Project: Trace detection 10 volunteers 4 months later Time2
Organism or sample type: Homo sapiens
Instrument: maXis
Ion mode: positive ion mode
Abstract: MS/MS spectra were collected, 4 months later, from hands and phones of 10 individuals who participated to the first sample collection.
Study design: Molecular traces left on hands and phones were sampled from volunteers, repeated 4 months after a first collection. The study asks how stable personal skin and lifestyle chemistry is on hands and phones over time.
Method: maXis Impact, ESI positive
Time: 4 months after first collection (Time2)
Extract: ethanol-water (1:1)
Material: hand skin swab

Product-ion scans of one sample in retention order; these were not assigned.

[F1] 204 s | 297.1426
peak_mz: 108.046 121.064 200.071 241.194 267.082 268.125 277.162 286.132 295.149 295.174
Abundance: 60.55 64.89 64.89 65.77 95.61 60.55 100.00 70.17 69.29 60.55

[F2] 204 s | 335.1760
peak_mz: 159.969 174.118 175.144 183.041 186.061 254.977 301.078 301.828 302.676 326.107
Abundance: 96.14 93.54 87.03 100.00 96.14 81.87 77.97 94.84 79.27 76.66

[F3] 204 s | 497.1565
peak_mz: 151.039 155.098 211.018 264.173 295.080 312.156 313.094 315.113 474.249 477.336
Abundance: 100.00 32.37 34.77 32.37 47.14 36.67 32.86 41.43 34.77 32.86

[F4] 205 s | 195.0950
peak_mz: 123.076 125.097 134.025 141.048 159.116 167.996 172.039 177.053 180.168 195.094
Abundance: 15.17 12.44 12.44 17.66 13.43 12.44 13.43 13.93 17.16 100.00

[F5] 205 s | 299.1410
peak_mz: 114.934 153.087 181.134 190.125 195.096 209.062 227.121 257.249 272.127 283.163
Abundance: 75.48 100.00 74.49 65.29 100.00 69.36 68.38 74.49 67.33 78.57

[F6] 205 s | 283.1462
peak_mz: 113.125 128.054 179.149 202.111 205.113 207.101 219.079 228.050 261.166 265.069
Abundance: 75.32 79.19 100.00 84.38 80.52 77.90 80.52 79.19 83.09 97.34

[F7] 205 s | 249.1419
peak_mz: 109.103 143.104 157.097 177.080 185.044 192.097 208.102 217.118 227.059 249.145
Abundance: 19.73 16.71 19.73 19.18 17.81 16.99 16.44 17.26 16.71 100.00

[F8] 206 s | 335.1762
peak_mz: 167.066 227.062 237.110 243.102 261.064 264.033 283.040 306.113 317.180 333.167
Abundance: 74.66 77.22 81.03 88.61 100.00 74.66 78.48 77.22 74.66 88.61

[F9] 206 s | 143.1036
peak_mz: 83.084 102.970 103.069 107.086 120.979 122.017 125.096 125.983 140.002 143.106
Abundance: 35.42 40.97 42.36 76.37 40.28 38.18 93.07 41.67 47.22 100.00

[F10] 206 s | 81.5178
peak_mz: 79.017 79.513
Abundance: 100.00 40.62

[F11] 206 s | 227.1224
peak_mz: 121.071 153.121 161.969 163.112 181.122 184.984 206.103 209.147 215.094 227.126
Abundance: 77.98 100.00 66.99 88.09 66.06 87.16 80.71 76.12 65.14 94.48

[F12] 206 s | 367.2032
peak_mz: 111.081 206.066 207.064 251.124 252.105 309.168 325.079 344.069 365.192 367.209
Abundance: 16.55 15.83 15.59 48.19 16.55 19.42 16.06 16.55 55.42 100.00

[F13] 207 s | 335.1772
peak_mz: 137.059 138.060 167.069 203.148 221.088 262.083 271.156 302.050 305.128 333.167
Abundance: 77.74 72.82 65.42 92.60 81.44 72.82 70.34 71.60 76.52 100.00

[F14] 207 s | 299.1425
peak_mz: 197.067 214.088 224.103 239.230 241.111 257.244 258.250 259.076 281.117 297.140
Abundance: 85.54 84.21 92.15 86.86 84.21 94.79 90.82 97.36 93.47 100.00

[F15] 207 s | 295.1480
peak_mz: 133.065 165.071 205.144 208.076 225.099 237.087 259.179 277.121 277.170 295.152
Abundance: 26.78 24.41 23.62 25.20 25.59 27.56 23.62 30.71 26.78 100.00

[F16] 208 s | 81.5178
peak_mz: 79.016 79.054
Abundance: 100.00 24.40

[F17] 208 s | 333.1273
peak_mz: 137.058 138.065 151.073 167.070 184.071 193.092 273.982 287.079 288.135 292.081
Abundance: 38.21 25.17 24.27 100.00 14.38 14.38 15.73 17.08 22.24 14.38

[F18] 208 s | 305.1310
peak_mz: 100.988 133.091 209.042 216.084 235.101 245.164 247.103 259.102 263.151 276.115
Abundance: 100.00 80.92 94.10 94.10 88.26 85.31 97.05 88.26 88.26 88.26

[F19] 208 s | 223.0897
peak_mz: 83.048 172.047 174.084 174.999 177.114 182.091 192.095 193.031 204.922 213.093
Abundance: 80.31 87.36 94.41 100.00 84.52 92.95 83.10 80.31 81.73 81.73

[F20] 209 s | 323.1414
peak_mz: 151.037 153.089 200.040 224.100 269.158 285.133 291.113 296.047 303.108 323.145
Abundance: 32.03 45.80 33.50 34.99 29.57 36.45 33.01 35.96 31.03 100.00

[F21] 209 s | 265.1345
peak_mz: 126.935 137.093 160.126 175.107 180.016 184.933 225.106 226.108 241.856 246.153
Abundance: 39.14 36.75 45.19 37.35 36.75 37.35 36.75 36.75 100.00 43.96

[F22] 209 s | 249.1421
peak_mz: 109.060 109.098 139.043 141.074 158.041 193.072 198.066 200.051 215.997 249.145
Abundance: 10.16 8.58 8.71 9.10 8.18 8.44 10.42 11.21 8.58 100.00

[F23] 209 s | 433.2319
peak_mz: 152.084 154.939 197.095 266.084 276.135 319.179 349.187 351.228 385.075 386.158
Abundance: 95.91 93.12 90.40 91.76 87.67 90.40 87.67 100.00 87.67 93.12

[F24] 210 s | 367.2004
peak_mz: 145.097 180.088 216.087 243.099 256.100 315.096 324.233 349.197 365.139 365.197
Abundance: 62.20 47.39 49.63 77.75 53.31 48.88 48.14 62.20 54.80 100.00

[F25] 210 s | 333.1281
peak_mz: 121.064 137.058 152.076 153.052 163.082 167.070 181.120 224.014 265.082 287.128
Abundance: 17.14 100.00 19.10 21.63 21.63 39.89 18.26 20.79 17.70 18.26

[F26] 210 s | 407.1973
peak_mz: 150.129 233.121 247.062 266.114 279.824 311.109 331.143 339.738 359.048 407.203
Abundance: 20.31 20.00 19.36 19.36 20.63 19.04 21.26 19.04 19.68 100.00

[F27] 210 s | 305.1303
peak_mz: 101.058 137.059 138.064 159.076 170.058 172.076 174.047 196.944 253.130 294.142
Abundance: 30.96 100.00 59.52 29.52 33.81 30.00 30.47 33.81 31.91 30.96

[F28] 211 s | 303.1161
peak_mz: 137.060 138.062 165.084 205.064 209.063 213.090 241.090 261.083 290.078 293.140
Abundance: 100.00 18.82 5.30 5.30 8.31 6.17 6.96 5.38 5.70 5.70

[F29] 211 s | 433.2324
peak_mz: 184.079 235.028 249.144 253.178 268.046 279.192 342.123 360.119 378.991 414.178
Abundance: 63.09 64.06 100.00 79.60 64.06 64.06 66.02 66.99 70.88 64.06

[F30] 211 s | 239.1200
peak_mz: 109.064 136.042 168.056 186.065 193.086 204.070 210.085 224.071 230.099 237.087
Abundance: 43.91 45.92 48.66 100.00 75.67 47.96 48.66 45.25 45.92 51.34

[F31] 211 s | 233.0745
peak_mz: 150.002 162.970 174.981 195.066 197.064 199.047 201.097 217.112 220.117 233.073
Abundance: 51.42 45.70 46.44 48.56 44.29 45.70 49.29 52.88 48.56 100.00

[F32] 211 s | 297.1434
peak_mz: 94.073 141.038 189.064 210.969 211.079 230.041 240.058 255.094 278.177 285.160
Abundance: 47.73 53.03 46.97 46.97 84.08 47.73 58.35 66.65 100.00 49.24

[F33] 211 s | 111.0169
peak_mz: 79.017 79.995 82.019 88.027 89.025 97.026 99.012 100.011 100.980 105.016
Abundance: 26.90 23.85 24.37 28.93 30.96 72.07 100.00 84.28 28.93 30.96

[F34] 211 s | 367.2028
peak_mz: 88.109 199.027 211.093 252.090 255.132 257.123 326.150 365.136 365.196 367.206
Abundance: 18.01 19.36 20.70 20.43 17.74 17.74 21.24 52.69 37.65 100.00

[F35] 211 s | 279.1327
peak_mz: 131.083 150.031 201.953 211.076 227.093 229.082 237.070 259.051 267.069 267.095
Abundance: 78.03 69.48 70.71 100.00 69.48 74.40 73.17 69.48 70.71 98.77

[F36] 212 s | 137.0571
peak_mz: 118.958 122.037 137.059
Abundance: 9.84 19.68 100.00

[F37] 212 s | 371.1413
peak_mz: 191.084 229.085 245.095 265.081 267.069 312.117 334.160 369.193 369.226 371.144
Abundance: 32.01 31.57 32.45 27.10 27.10 31.10 29.32 46.66 36.01 100.00

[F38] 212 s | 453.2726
peak_mz: 130.999 151.128 200.104 227.180 276.128 311.133 435.080 439.240 440.970 451.267
Abundance: 14.29 16.68 15.37 12.56 13.64 12.56 13.85 14.07 15.37 100.00

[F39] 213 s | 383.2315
peak_mz: 99.050 181.052 184.073 248.999 249.141 309.134 378.662 380.892 381.110 381.223
Abundance: 47.93 47.20 63.18 50.00 46.51 47.20 50.69 47.20 50.00 100.00

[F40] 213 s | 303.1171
peak_mz: 137.059 138.062 139.079 181.066 183.129 228.929 241.086 273.119 283.151 285.105
Abundance: 100.00 20.67 12.27 16.81 12.77 11.93 13.95 11.93 22.85 14.28

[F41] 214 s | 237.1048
peak_mz: 109.970 169.068 172.081 175.077 184.038 192.133 204.908 209.008 209.074 235.070
Abundance: 86.17 89.66 93.09 91.37 100.00 93.09 96.52 94.80 98.23 89.66

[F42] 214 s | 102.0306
peak_mz: 79.017 79.915 88.023 92.030 97.028 100.033
Abundance: 93.85 10.35 100.00 27.20 45.21 31.03

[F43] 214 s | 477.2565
peak_mz: 107.049 249.157 317.184 349.105 357.142 368.102 384.662 420.766 454.904 460.247
Abundance: 86.70 75.57 85.57 82.26 90.05 75.57 72.26 75.57 83.35 100.00

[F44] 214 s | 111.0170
peak_mz: 79.016 88.021 96.011 97.009 97.027 99.014 100.011 100.958 106.147 111.018
Abundance: 78.08 100.00 86.28 75.34 97.27 83.54 58.89 78.08 73.97 73.97

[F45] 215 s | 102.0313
peak_mz: 79.016 82.017 83.046 88.022 91.027 96.949 97.026 100.029 100.134
Abundance: 100.00 21.95 12.85 80.27 26.95 6.27 21.31 19.43 4.39

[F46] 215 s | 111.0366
peak_mz: 79.017 83.017 88.003 88.024 88.079 97.008 97.032 100.014 102.033 107.018
Abundance: 100.00 13.21 58.50 66.99 20.75 64.16 66.02 100.00 44.34 47.17

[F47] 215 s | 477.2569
peak_mz: 113.062 205.087 237.109 299.126 299.223 339.082 431.137 475.221 475.316 477.260
Abundance: 20.59 24.18 23.28 22.39 22.99 21.79 22.39 30.15 29.54 100.00

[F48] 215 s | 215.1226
peak_mz: 93.070 123.084 151.073 155.099 157.017 166.070 171.020 175.086 197.116 198.127
Abundance: 32.71 34.11 52.34 60.30 32.71 30.37 28.52 41.11 100.00 30.37

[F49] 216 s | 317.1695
peak_mz: 107.049 121.040 195.108 221.155 249.018 251.925 275.061 281.174 293.092 297.140
Abundance: 100.00 47.61 55.57 47.61 46.83 69.82 50.78 65.09 70.65 96.83

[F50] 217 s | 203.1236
peak_mz: 112.126 115.032 130.041 139.111 184.073 185.118 191.070 192.103 201.178 203.126
Abundance: 32.06 29.17 33.01 43.53 36.84 100.00 28.22 35.89 33.01 79.44

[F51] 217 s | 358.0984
peak_mz: 98.974 153.018 161.059 219.017 287.040 287.092 288.093 326.085 335.088 336.097
Abundance: 14.84 15.04 18.43 16.20 16.69 52.10 18.73 53.47 100.00 19.10

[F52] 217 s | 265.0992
peak_mz: 83.084 104.979 173.065 184.106 185.049 205.036 229.125 230.117 234.119 263.129
Abundance: 92.94 84.47 85.95 84.47 100.00 91.54 73.25 73.25 80.28 71.82

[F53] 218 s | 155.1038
peak_mz: 77.965 91.052 93.068 95.085 99.082 109.100 113.056 137.093 143.071 155.108
Abundance: 7.21 6.76 9.98 35.60 7.87 36.91 11.98 16.08 7.21 100.00

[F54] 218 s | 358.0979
peak_mz: 153.016 161.061 185.013 287.093 288.095 317.074 326.082 335.089 336.090 343.053
Abundance: 32.86 18.68 26.22 100.00 22.08 51.51 60.30 96.78 26.93 20.10

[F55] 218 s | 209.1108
peak_mz: 109.118 111.077 137.095 141.041 149.131 169.125 187.050 187.072 191.150 209.112
Abundance: 40.55 27.20 46.53 30.42 35.03 37.33 33.18 33.64 27.20 100.00

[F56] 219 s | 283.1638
peak_mz: 101.054 107.049 147.082 155.110 190.125 237.085 238.076 253.108 253.136 283.168
Abundance: 12.93 100.00 23.03 13.73 27.08 13.13 12.73 13.73 13.73 60.99

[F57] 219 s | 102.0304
peak_mz: 79.016 79.104 81.017 88.022 89.996 91.025 97.027 100.032
Abundance: 100.00 10.80 9.97 80.08 7.64 17.77 19.10 21.77

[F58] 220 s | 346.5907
peak_mz: 173.114 189.069 259.081 271.038 274.081 291.227 294.231 301.205 320.919 328.140
Abundance: 70.70 69.68 100.00 62.65 74.76 63.62 66.65 64.65 67.68 65.67

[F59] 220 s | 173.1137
peak_mz: 95.086 96.089 109.098 113.096 132.007 137.098 140.066 150.014 151.010 155.108
Abundance: 100.00 49.41 68.41 69.53 47.12 56.30 37.94 54.59 39.09 54.59

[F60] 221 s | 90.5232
peak_mz: 79.018 88.022 88.085 89.017
Abundance: 100.00 57.81 4.27 23.69

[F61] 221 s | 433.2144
peak_mz: 107.045 131.049 187.113 203.065 293.219 307.168 308.178 349.174 361.184 431.232
Abundance: 39.92 41.72 50.00 34.18 40.28 83.45 36.69 32.01 33.81 100.00

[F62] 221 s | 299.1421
peak_mz: 107.052 197.061 211.073 213.087 227.065 235.112 257.755 280.130 281.156 299.146
Abundance: 26.64 28.83 39.40 31.76 25.54 28.83 25.17 25.54 31.76 100.00

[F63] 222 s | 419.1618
peak_mz: 157.059 167.070 173.059 190.062 205.085 217.084 235.094 265.110 383.152 401.157
Abundance: 27.32 45.53 46.09 57.76 100.00 58.64 88.53 62.50 30.42 60.84

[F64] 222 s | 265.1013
peak_mz: 145.065 173.058 190.062 190.114 205.084 205.135 209.105 217.083 235.094 265.103
Abundance: 41.72 100.00 81.01 39.87 83.45 41.11 42.94 58.89 65.62 49.07

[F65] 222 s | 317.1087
peak_mz: 97.102 107.052 125.023 125.096 150.073 218.087 224.121 225.165 235.125 263.032
Abundance: 54.05 100.00 54.96 54.96 70.26 66.64 78.36 60.34 67.54 59.44

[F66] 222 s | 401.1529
peak_mz: 171.153 217.085 247.128 313.099 371.102 381.187 383.138 383.183 391.172 399.205
Abundance: 52.73 70.56 50.39 48.83 50.39 52.73 86.04 53.47 56.59 100.00

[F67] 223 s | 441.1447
peak_mz: 95.046 124.083 184.079 223.094 259.102 373.117 411.134 424.243 439.265 441.149
Abundance: 34.62 39.56 38.46 40.12 40.12 36.28 35.17 35.17 100.00 98.90

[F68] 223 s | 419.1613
peak_mz: 85.026 167.068 173.058 205.084 217.086 227.126 235.098 265.109 287.092 330.111
Abundance: 29.86 38.13 55.03 78.76 49.29 40.28 100.00 52.15 25.54 32.01

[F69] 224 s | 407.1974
peak_mz: 233.113 251.123 265.137 279.079 285.008 287.082 375.158 389.207 405.217 407.200
Abundance: 60.01 42.65 32.84 26.05 29.81 27.17 28.69 28.69 30.93 100.00

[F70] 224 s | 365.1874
peak_mz: 167.071 253.203 261.179 265.120 287.082 305.052 345.083 346.233 363.185 365.191
Abundance: 26.15 21.92 24.61 25.78 25.39 23.46 25.39 34.62 45.78 100.00

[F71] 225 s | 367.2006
peak_mz: 123.042 123.079 167.071 223.091 231.129 285.086 308.118 350.251 365.147 365.193
Abundance: 49.22 35.02 35.52 36.55 62.41 39.59 35.02 35.52 76.11 100.00

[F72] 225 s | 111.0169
peak_mz: 78.000 79.015 88.021 91.026 97.008 98.960 100.011 101.016 106.018 109.016
Abundance: 33.67 98.54 33.67 31.23 29.27 29.27 100.00 34.64 29.27 37.08

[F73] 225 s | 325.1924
peak_mz: 168.081 175.049 211.136 245.095 247.137 274.157 308.261 318.659 321.151 323.182
Abundance: 46.97 53.71 40.26 47.66 42.94 40.26 43.63 45.63 46.31 100.00

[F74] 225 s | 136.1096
peak_mz: 117.957 136.111
Abundance: 18.88 100.00

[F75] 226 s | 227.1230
peak_mz: 119.086 127.110 163.110 179.975 181.123 183.089 206.104 209.114 210.121 227.126
Abundance: 9.36 10.53 24.71 10.24 12.28 11.99 9.80 28.37 21.50 100.00

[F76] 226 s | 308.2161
peak_mz: 163.110 178.085 184.089 192.139 213.093 221.139 263.215 273.149 290.209 300.152
Abundance: 44.74 36.86 39.49 40.15 38.16 38.16 37.50 45.38 100.00 53.97

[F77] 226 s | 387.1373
peak_mz: 137.058 229.088 238.058 276.088 305.080 337.102 351.119 369.131 371.155 385.222
Abundance: 34.69 36.04 33.79 32.89 39.18 86.04 38.75 100.00 39.18 36.47

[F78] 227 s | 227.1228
peak_mz: 94.069 135.120 141.988 145.099 163.115 165.032 186.955 209.119 209.154 210.082
Abundance: 32.75 100.00 31.89 37.93 50.00 31.02 44.39 80.61 56.45 28.88

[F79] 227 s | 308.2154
peak_mz: 147.067 155.111 162.095 175.157 193.086 277.128 289.187 290.208 291.198 308.219
Abundance: 10.19 9.33 8.75 8.89 10.61 11.91 9.75 20.80 13.64 100.00

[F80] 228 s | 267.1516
peak_mz: 107.053 121.093 125.112 153.092 181.045 183.078 183.140 204.885 226.032 237.089
Abundance: 83.75 80.00 100.00 82.53 81.27 85.01 91.29 86.28 82.53 88.76

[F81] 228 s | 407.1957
peak_mz: 114.088 127.076 171.114 230.075 237.109 337.091 389.189 391.205 396.092 405.155
Abundance: 60.02 62.86 72.43 73.38 100.00 69.54 66.70 69.54 60.97 74.32

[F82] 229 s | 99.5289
peak_mz: 79.015 88.023 97.022 97.055
Abundance: 40.77 100.00 16.15 11.54

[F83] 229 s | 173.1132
peak_mz: 90.979 93.070 95.085 113.092 119.087 131.999 150.013 151.057 155.011 155.105
Abundance: 9.26 13.81 24.13 9.71 10.17 20.64 16.54 10.02 10.32 100.00

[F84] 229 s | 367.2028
peak_mz: 123.040 137.095 167.069 195.100 200.138 225.112 250.084 293.102 365.137 365.190
Abundance: 43.85 27.69 26.93 72.71 26.15 31.54 29.22 26.15 34.23 100.00

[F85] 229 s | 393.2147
peak_mz: 182.097 189.100 217.104 245.148 253.007 276.207 306.155 375.135 375.211 391.214
Abundance: 23.86 26.15 23.49 31.45 22.73 23.49 39.40 26.15 26.15 100.00

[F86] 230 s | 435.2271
peak_mz: 191.073 201.125 218.114 262.845 282.137 302.122 403.111 416.206 417.189 433.255
Abundance: 77.89 63.17 61.05 75.78 62.09 63.17 64.21 63.17 64.21 100.00

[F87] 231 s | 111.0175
peak_mz: 79.015 87.001 88.003 88.022 96.011 97.030 99.012 100.013 100.031 109.018
Abundance: 91.36 78.91 68.12 100.00 41.09 84.86 68.12 39.99 36.21 35.67

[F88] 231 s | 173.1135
peak_mz: 75.965 95.085 113.060 119.084 132.007 137.093 142.064 150.022 155.107 156.108
Abundance: 15.47 15.25 13.45 14.58 38.33 24.44 15.03 15.47 100.00 19.73

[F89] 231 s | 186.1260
peak_mz: 116.970 118.939 143.994 144.058 146.107 161.977 163.121 163.966 169.123 186.130
Abundance: 52.78 48.00 49.61 44.80 48.80 55.18 100.00 45.61 62.40 51.22

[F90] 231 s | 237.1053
peak_mz: 146.115 154.071 179.069 184.078 195.038 202.136 206.066 221.184 227.083 235.101
Abundance: 83.76 90.53 81.06 78.36 94.60 97.30 100.00 89.16 89.16 74.29

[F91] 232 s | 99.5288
peak_mz: 79.949 81.018 88.004 92.947 97.010
Abundance: 68.26 19.04 82.52 80.96 100.00

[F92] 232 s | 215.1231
peak_mz: 113.059 123.081 133.096 151.112 169.120 170.129 173.108 191.075 197.117 205.076
Abundance: 65.72 64.75 60.94 86.67 100.00 70.46 60.94 61.91 67.63 65.72

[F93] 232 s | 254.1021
peak_mz: 100.110 101.095 142.133 170.048 171.051 177.103 178.098 184.152 195.098 254.104
Abundance: 25.07 39.94 36.84 33.45 30.96 100.00 41.19 32.81 23.54 83.30

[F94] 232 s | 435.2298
peak_mz: 129.085 132.058 320.157 325.201 335.197 385.138 417.265 433.221 433.301 435.233
Abundance: 19.15 21.75 21.42 33.45 19.80 22.40 30.52 68.85 21.75 100.00

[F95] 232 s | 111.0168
peak_mz: 79.001 83.086 88.019 97.030 99.012 100.009 100.064 100.102 106.009 109.012
Abundance: 83.54 79.44 84.91 98.63 72.61 100.00 56.15 13.70 75.34 89.06

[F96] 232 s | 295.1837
peak_mz: 85.031 122.107 145.049 146.055 159.114 173.119 248.175 279.132 284.129 293.170
Abundance: 92.55 92.55 100.00 88.08 95.53 92.55 92.55 91.06 95.53 91.06

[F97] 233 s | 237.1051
peak_mz: 170.131 190.976 191.028 197.058 203.074 207.032 207.061 216.084 233.024 237.109
Abundance: 16.93 16.93 15.62 16.66 16.66 15.88 17.71 17.19 17.44 100.00

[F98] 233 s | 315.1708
peak_mz: 98.974 105.033 149.055 156.016 194.072 233.085 262.132 267.075 295.201 296.159
Abundance: 91.30 100.00 78.26 88.43 92.78 89.90 75.38 95.65 78.26 76.86

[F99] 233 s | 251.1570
peak_mz: 81.033 123.089 147.079 170.055 189.083 210.096 211.174 217.071 228.119 229.085
Abundance: 66.64 67.77 64.43 100.00 71.08 71.08 76.67 66.64 66.64 71.08

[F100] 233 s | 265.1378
peak_mz: 135.121 145.068 170.048 175.012 191.001 217.080 244.096 245.106 247.177 257.107
Abundance: 83.60 69.86 69.86 87.69 72.59 71.23 79.46 98.64 100.00 100.00
